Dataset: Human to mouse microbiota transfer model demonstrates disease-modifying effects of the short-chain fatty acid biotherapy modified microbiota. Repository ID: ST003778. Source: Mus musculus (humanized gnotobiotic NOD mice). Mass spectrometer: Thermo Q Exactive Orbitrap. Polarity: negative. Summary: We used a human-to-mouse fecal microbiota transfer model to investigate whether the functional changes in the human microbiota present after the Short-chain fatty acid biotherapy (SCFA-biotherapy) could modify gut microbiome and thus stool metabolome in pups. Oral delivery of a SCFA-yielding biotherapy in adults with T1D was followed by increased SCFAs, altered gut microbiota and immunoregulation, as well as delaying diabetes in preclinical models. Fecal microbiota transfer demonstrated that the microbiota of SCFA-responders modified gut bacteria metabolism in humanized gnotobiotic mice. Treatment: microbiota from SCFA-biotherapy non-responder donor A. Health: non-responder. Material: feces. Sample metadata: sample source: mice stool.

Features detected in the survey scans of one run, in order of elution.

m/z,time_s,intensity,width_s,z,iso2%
287.1279,361,4.1e5,26,-,-
334.0934,361,3.2e5,23,-,-
394.1140,361,3.1e5,29,-,-
301.0927,361,2.9e5,20,-,-
355.1022,361,2.8e5,43,-,-
164.0352,361,2.7e5,55,-,-
303.0725,361,2.5e5,48,-,-
397.1134,361,2.5e5,7,-,-
346.0936,361,2.3e5,15,-,-
282.1109,361,2.2e5,7,-,-
213.0874,361,2.1e5,15,-,-
112.9779,362,1.5e6,21,-,-
184.0614,362,1.1e6,46,-,-
237.0406,362,8.8e5,85,-,-
212.0564,362,3.8e5,62,-,-
170.0822,362,2.8e5,30,-,-
304.0827,362,2.8e5,43,-,-
403.1723,362,2.6e5,34,-,-
339.1070,362,2.4e5,47,-,-
382.2310,362,2.4e5,16,-,-
355.1510,362,2.3e5,34,-,-
261.1348,362,2.2e5,41,-,-
255.0988,362,2.2e5,9,-,-
267.0299,363,1.2e6,55,1,-
310.0926,363,6.1e5,56,-,-
243.1240,363,4.9e5,26,-,-
189.0768,363,3.8e5,37,-,-
380.1345,363,3.7e5,87,-,-
240.0598,363,3.2e5,34,-,-
222.0903,363,3.1e5,17,-,-
285.0595,364,6.4e5,47,-,-
258.0850,364,4.9e5,40,-,-
298.0698,364,4.8e5,31,-,-
327.1081,364,2.4e5,9,-,-
193.0174,364,2.4e5,20,-,-
113.0183,364,2.3e5,12,-,-
164.0716,364,2.2e5,16,-,-
637.3100,364,2.1e5,7,-,-
112.9714,365,1.6e6,10,-,-
287.0231,365,4.3e5,66,-,-
